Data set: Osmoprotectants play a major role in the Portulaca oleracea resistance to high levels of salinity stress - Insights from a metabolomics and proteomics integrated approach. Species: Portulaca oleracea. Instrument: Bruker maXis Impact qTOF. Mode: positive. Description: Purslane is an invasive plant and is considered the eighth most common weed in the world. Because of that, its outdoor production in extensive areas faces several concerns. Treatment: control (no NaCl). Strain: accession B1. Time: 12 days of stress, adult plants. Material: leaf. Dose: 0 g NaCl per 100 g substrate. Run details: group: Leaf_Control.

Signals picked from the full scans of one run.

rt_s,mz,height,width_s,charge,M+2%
472,719.856,9.5e2,21,-,-
473,313.275,8.6e2,8,-,-
474,836.275,1.2e3,16,-,-
474,300.896,9.8e2,12,-,-
474,925.665,9.2e2,9,-,-
474,1100.291,8.3e2,5,-,-
475,354.287,9.5e2,3,-,-
475,623.793,9.4e2,3,-,-
475,1010.737,7.7e2,5,-,-
476,923.013,1.3e3,155,-,-
476,926.165,1.0e3,22,2,-
476,378.900,1.1e3,17,-,-
477,664.466,9.8e2,10,-,-
477,473.830,1.1e3,21,-,-
477,816.928,1.0e3,13,-,-
477,855.289,9.2e2,5,-,-
478,461.364,9.9e2,19,-,-
478,909.788,8.2e2,3,-,-
478,409.382,8.0e2,5,-,-
478,315.157,9.1e2,13,-,-
478,739.873,8.7e2,13,-,-
479,720.191,9.1e2,51,-,-
479,297.879,8.8e2,12,-,-
479,642.804,7.6e2,6,-,-
479,300.896,1.0e3,20,-,-
479,699.547,8.5e2,4,-,-
480,300.931,9.3e2,8,-,-
480,359.318,8.4e2,12,-,-
480,331.924,8.3e2,16,-,-
480,371.102,8.2e2,4,-,-
481,306.895,1.2e3,17,-,-
481,816.594,9.0e2,6,-,-
481,360.324,9.2e2,17,-,-
482,430.912,9.8e2,4,-,-
482,797.916,1.0e3,36,-,-
482,345.132,9.4e2,4,-,-
482,777.898,9.1e2,10,-,-
482,955.185,9.1e2,28,2,-
482,354.285,8.4e2,6,-,-
483,751.538,8.4e2,27,-,-
